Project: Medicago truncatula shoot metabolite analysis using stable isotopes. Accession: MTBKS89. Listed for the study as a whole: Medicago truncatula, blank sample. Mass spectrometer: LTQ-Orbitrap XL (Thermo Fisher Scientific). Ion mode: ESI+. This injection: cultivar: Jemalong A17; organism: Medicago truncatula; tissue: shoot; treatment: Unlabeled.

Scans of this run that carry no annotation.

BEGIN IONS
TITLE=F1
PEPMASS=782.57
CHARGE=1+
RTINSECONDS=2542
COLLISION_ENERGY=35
500.51 3
502.41 55
503.59 4
520.56 32
535.46 2
567.47 6
598.63 20
610.38 2
642.55 4
722.34 100
723.37 29
764.59 3
END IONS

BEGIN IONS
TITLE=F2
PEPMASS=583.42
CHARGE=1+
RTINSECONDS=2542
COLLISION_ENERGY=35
209.19 3
221.14 12
247.26 3
275.23 2
364.29 4
375.37 3
377.43 5
385.38 5
399.43 4
425.34 11
477.41 5
491.42 100
565.42 17
END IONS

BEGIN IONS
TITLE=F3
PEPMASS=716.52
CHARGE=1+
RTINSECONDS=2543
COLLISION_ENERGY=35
575.53 100
END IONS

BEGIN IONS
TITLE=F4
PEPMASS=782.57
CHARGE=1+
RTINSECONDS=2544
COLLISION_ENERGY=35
261.11 2
500.51 5
501.19 4
502.44 34
518.44 3
519.53 3
520.50 40
522.44 3
575.89 2
585.65 14
598.58 6
599.50 7
717.71 6
721.46 15
722.45 100
723.51 36
764.06 6
764.70 6
END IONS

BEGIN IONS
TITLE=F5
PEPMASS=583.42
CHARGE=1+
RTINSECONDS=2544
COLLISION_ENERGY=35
207.13 3
209.27 4
221.14 15
247.23 3
285.26 2
287.37 3
359.41 3
364.42 3
375.47 3
377.38 5
385.38 5
399.30 5
425.35 11
477.38 6
491.45 100
547.48 4
565.44 16
END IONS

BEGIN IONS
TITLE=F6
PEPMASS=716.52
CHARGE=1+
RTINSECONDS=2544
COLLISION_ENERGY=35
575.51 100
END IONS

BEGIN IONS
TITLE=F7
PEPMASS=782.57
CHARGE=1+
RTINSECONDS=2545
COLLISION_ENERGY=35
338.70 5
446.06 2
478.38 2
489.45 2
500.62 2
502.54 48
503.50 7
520.36 19
528.39 4
576.74 3
598.57 14
599.44 4
643.39 4
669.48 3
683.94 2
694.31 2
711.31 3
721.53 9
722.44 100
723.39 33
736.02 2
749.34 3
764.65 3
END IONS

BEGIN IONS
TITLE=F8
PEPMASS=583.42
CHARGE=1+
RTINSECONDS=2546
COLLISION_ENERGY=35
207.26 2
209.27 3
221.18 13
235.29 2
247.15 3
275.33 2
359.44 2
364.39 3
375.31 3
377.37 4
385.49 3
399.35 6
425.46 10
477.43 4
491.44 100
547.60 2
565.52 14
END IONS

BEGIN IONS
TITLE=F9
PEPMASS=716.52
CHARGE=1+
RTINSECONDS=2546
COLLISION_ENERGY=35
575.47 100
END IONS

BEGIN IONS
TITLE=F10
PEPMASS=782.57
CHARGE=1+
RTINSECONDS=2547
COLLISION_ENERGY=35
502.43 20
520.44 14
576.03 2
576.66 4
598.58 12
599.57 9
722.40 100
723.46 20
END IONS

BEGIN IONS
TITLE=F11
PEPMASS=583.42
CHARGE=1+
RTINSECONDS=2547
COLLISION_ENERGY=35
207.17 2
209.22 2
221.16 12
223.25 2
247.26 3
261.23 2
285.38 2
364.48 2
375.52 3
377.23 5
385.39 4
399.48 5
425.46 10
477.46 5
491.54 100
509.49 2
547.46 3
565.47 13
END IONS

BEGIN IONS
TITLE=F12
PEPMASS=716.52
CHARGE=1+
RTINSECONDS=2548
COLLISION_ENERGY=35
575.51 100
END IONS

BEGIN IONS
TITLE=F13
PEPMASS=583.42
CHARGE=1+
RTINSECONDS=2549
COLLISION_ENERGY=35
203.23 2
207.19 3
221.14 12
235.29 2
247.12 2
287.30 2
364.29 3
375.36 3
377.40 5
385.31 4
399.57 4
425.50 11
430.47 3
477.40 6
491.45 100
509.47 3
547.48 3
565.38 15
END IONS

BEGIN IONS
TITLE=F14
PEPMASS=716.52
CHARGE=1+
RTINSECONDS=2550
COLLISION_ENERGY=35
575.54 100
END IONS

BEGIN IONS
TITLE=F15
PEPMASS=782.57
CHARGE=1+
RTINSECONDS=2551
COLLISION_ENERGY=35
465.89 2
502.58 28
520.43 15
598.71 10
599.49 3
722.33 100
723.52 20
END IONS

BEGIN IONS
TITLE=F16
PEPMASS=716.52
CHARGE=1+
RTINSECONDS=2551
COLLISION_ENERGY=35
575.49 100
END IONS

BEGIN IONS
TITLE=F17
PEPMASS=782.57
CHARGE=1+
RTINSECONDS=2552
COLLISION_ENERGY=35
257.41 2
278.04 3
413.29 3
443.63 6
469.41 3
471.47 3
479.40 4
502.42 37
520.57 22
552.46 3
597.71 3
598.57 3
599.67 11
601.87 5
676.23 2
722.41 100
723.40 31
763.98 4
END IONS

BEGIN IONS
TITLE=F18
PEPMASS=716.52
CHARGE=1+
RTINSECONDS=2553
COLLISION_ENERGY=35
575.52 100
END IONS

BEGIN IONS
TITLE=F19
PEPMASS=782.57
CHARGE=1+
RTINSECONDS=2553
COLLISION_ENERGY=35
310.51 18
421.58 21
424.62 18
447.25 22
477.14 20
479.30 23
493.34 18
500.60 23
502.29 40
503.38 95
519.86 28
520.64 88
521.43 100
561.51 27
569.42 28
600.54 90
611.79 25
621.78 31
623.43 21
651.69 22
671.29 39
685.88 30
723.57 51
724.59 27
737.54 24
738.47 17
750.85 16
765.45 40
END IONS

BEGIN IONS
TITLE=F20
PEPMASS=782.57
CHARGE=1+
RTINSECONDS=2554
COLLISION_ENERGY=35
231.14 6
423.11 4
442.12 2
446.28 4
451.29 9
479.35 2
502.46 82
520.41 32
528.97 7
570.42 2
578.55 3
588.75 2
597.36 3
598.59 17
599.74 5
613.57 2
667.47 9
678.68 4
719.83 4
721.74 40
722.61 100
723.55 45
734.63 3
752.63 3
764.41 2
END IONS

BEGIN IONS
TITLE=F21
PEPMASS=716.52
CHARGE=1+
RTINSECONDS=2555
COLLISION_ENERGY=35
575.49 100
END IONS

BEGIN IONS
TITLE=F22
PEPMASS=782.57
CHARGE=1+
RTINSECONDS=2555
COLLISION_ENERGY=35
235.21 6
249.27 8
255.48 16
317.63 15
319.11 6
365.28 9
379.44 8
430.14 8
453.28 21
455.80 7
475.44 8
502.50 64
503.48 100
507.60 7
511.49 6
520.37 55
521.46 68
598.71 7
600.58 8
603.13 6
611.58 7
621.49 13
643.53 15
723.70 64
724.59 35
737.35 54
747.82 10
765.20 39
END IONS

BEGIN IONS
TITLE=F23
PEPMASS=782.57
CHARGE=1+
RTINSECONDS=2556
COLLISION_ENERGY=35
321.48 4
502.39 17
503.66 4
520.44 27
578.66 3
598.44 12
599.65 5
654.59 2
722.33 100
723.38 26
760.60 4
764.22 5
END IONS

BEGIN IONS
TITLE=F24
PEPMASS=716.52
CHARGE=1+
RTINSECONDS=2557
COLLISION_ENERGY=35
575.50 100
END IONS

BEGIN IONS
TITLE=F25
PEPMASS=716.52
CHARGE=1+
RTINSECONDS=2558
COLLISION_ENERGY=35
575.53 100
END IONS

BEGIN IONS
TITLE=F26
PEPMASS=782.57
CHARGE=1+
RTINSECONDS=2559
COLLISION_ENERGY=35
263.02 13
329.17 14
389.52 10
421.57 13
467.54 11
501.20 14
502.34 74
503.41 100
520.30 61
521.57 95
523.07 9
527.83 16
561.55 14
595.63 14
596.51 15
599.15 11
600.66 16
605.54 10
607.19 15
607.91 21
611.61 19
671.78 15
684.77 10
685.82 32
723.45 35
724.32 10
740.98 9
765.37 63
END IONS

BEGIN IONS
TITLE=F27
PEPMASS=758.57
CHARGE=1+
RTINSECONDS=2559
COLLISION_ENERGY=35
366.63 25
437.32 32
452.32 28
455.46 36
461.09 16
478.38 42
479.47 17
496.39 50
497.63 19
502.67 100
503.48 69
518.00 22
520.36 63
533.52 18
562.63 18
573.54 33
599.49 90
601.02 25
601.91 28
602.75 17
645.76 25
657.71 18
683.76 22
712.70 18
715.54 25
721.41 27
739.94 68
741.55 27
END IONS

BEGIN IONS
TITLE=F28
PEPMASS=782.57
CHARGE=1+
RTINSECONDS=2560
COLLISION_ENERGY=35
501.14 2
502.39 15
520.35 20
584.22 2
598.45 8
599.55 3
633.97 2
722.41 100
723.48 28
739.61 2
744.76 5
763.77 4
764.53 5
END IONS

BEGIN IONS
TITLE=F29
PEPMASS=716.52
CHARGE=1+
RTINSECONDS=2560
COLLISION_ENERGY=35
575.52 100
END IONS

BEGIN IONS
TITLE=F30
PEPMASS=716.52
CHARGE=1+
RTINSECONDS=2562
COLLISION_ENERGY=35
575.49 100
END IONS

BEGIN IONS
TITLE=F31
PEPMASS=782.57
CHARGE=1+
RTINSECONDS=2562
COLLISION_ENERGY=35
239.17 17
317.29 25
393.35 13
431.40 36
455.37 12
461.59 15
489.22 24
502.43 92
503.53 83
521.02 100
522.47 12
586.61 25
598.35 13
600.66 13
607.50 15
611.66 49
619.39 18
621.47 18
626.58 17
653.39 25
671.63 38
722.53 14
723.59 90
724.45 40
737.53 20
742.23 25
747.74 21
765.61 18
END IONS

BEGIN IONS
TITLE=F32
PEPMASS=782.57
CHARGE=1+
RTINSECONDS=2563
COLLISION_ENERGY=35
251.24 4
291.04 4
363.55 3
383.06 6
385.44 2
465.22 2
466.20 3
471.24 2
498.27 3
502.50 35
519.78 8
520.64 6
524.42 3
576.53 4
585.62 4
598.54 8
599.70 13
654.28 2
675.32 3
695.06 4
721.73 18
722.44 100
723.41 52
764.49 3
END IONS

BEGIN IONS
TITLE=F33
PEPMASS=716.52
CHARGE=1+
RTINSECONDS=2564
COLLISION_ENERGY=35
575.50 100
END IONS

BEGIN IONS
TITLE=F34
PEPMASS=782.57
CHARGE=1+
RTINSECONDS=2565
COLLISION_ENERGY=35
298.12 2
368.84 3
499.13 2
502.44 36
503.44 3
520.48 22
524.98 4
576.60 3
584.67 3
596.28 3
598.62 23
599.37 10
600.02 4
607.91 4
640.82 3
683.99 3
721.28 20
722.39 100
723.53 41
735.55 3
763.53 3
765.72 3
END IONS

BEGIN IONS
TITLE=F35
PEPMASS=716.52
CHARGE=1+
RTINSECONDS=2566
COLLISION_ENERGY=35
575.52 100
END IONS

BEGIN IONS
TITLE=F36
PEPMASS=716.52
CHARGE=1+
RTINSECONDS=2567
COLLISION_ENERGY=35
575.53 100
END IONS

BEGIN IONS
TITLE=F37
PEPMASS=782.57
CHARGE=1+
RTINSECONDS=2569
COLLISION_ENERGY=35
290.70 4
487.27 2
502.44 35
503.23 6
520.42 37
568.93 3
576.45 2
598.57 5
599.55 5
619.36 3
629.02 3
685.98 3
722.40 100
723.59 32
END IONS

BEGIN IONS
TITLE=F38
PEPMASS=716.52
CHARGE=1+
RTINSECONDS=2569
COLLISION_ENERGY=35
575.53 100
END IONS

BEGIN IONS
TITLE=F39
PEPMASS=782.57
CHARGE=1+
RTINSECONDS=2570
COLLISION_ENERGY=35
255.36 9
285.19 9
293.07 11
335.37 11
355.54 9
364.30 10
443.42 8
453.49 8
467.08 14
502.52 60
503.60 100
511.53 12
521.42 32
535.32 16
553.32 18
585.40 12
586.61 18
600.63 28
607.22 13
611.41 21
709.12 23
723.56 29
724.27 31
727.31 8
737.69 52
739.48 11
765.68 11
766.67 10
END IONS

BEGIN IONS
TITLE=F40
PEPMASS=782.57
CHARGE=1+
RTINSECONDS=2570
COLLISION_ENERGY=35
387.57 2
444.80 3
468.82 3
502.45 18
519.95 5
520.66 7
544.98 2
585.57 3
598.28 8
598.94 4
623.34 2
721.18 6
721.83 10
722.49 100
723.49 20
764.72 2
END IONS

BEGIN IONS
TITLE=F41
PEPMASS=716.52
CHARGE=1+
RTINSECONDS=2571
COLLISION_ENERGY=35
575.56 100
END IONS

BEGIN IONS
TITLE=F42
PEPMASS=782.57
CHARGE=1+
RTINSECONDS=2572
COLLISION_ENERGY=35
345.34 2
441.25 2
502.48 17
503.37 2
520.39 22
525.52 2
585.82 9
597.69 2
598.61 21
599.85 4
642.77 2
662.23 4
680.39 3
722.43 100
723.41 23
729.33 3
736.86 6
764.39 4
END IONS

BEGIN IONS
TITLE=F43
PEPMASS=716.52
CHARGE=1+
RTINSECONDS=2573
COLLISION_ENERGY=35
575.51 100
END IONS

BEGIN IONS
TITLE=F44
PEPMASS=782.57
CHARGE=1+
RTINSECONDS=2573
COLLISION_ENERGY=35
313.29 7
369.52 9
375.28 8
407.30 7
413.21 9
462.63 8
502.59 98
503.54 100
511.48 8
520.42 43
521.24 28
535.58 7
578.52 7
584.64 7
585.45 7
586.66 34
598.87 18
600.74 18
603.21 15
611.58 19
651.25 11
722.32 15
723.35 44
724.41 37
725.36 6
751.48 18
761.33 11
765.69 18
END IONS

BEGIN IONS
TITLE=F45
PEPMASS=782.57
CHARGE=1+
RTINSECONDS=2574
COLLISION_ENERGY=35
348.53 2
375.41 3
457.48 3
465.35 2
500.28 3
502.51 39
520.61 18
525.63 6
527.47 2
597.78 3
598.58 20
599.53 6
663.60 2
668.54 2
721.56 15
722.43 100
723.49 41
735.29 4
760.44 3
END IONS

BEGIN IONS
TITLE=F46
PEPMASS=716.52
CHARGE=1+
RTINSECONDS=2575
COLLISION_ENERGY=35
575.54 100
END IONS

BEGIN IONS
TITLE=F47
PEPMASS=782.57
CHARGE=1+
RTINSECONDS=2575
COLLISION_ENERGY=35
421.46 9
443.90 10
455.40 10
465.62 11
502.44 100
503.59 37
520.33 15
521.47 26
547.12 12
579.32 14
587.06 10
598.65 11
600.67 14
603.58 9
608.99 10
611.34 17
613.72 9
635.81 9
638.67 13
683.50 11
685.38 10
709.33 20
723.53 19
724.46 22
725.54 16
765.43 25
769.52 14
774.80 14
END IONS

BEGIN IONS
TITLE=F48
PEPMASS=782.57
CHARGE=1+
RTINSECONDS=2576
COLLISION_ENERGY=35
239.11 2
443.43 5
461.31 2
502.33 18
504.17 3
520.45 18
576.66 3
598.47 17
599.55 5
721.70 21
722.47 100
723.47 11
729.36 2
750.50 4
764.36 19
END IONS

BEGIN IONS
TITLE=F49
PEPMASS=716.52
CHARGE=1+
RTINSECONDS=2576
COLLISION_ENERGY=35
575.54 100
END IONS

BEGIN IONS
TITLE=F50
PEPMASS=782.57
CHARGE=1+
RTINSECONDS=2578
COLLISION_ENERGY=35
319.01 2
479.90 3
502.52 29
503.59 2
510.91 4
520.37 17
526.34 2
567.44 4
576.55 2
585.81 3
598.58 15
599.54 9
607.28 4
625.72 2
721.74 21
722.48 100
723.60 43
739.22 3
763.75 7
764.59 2
END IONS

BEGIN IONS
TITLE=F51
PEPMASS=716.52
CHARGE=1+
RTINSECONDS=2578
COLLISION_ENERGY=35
575.51 100
END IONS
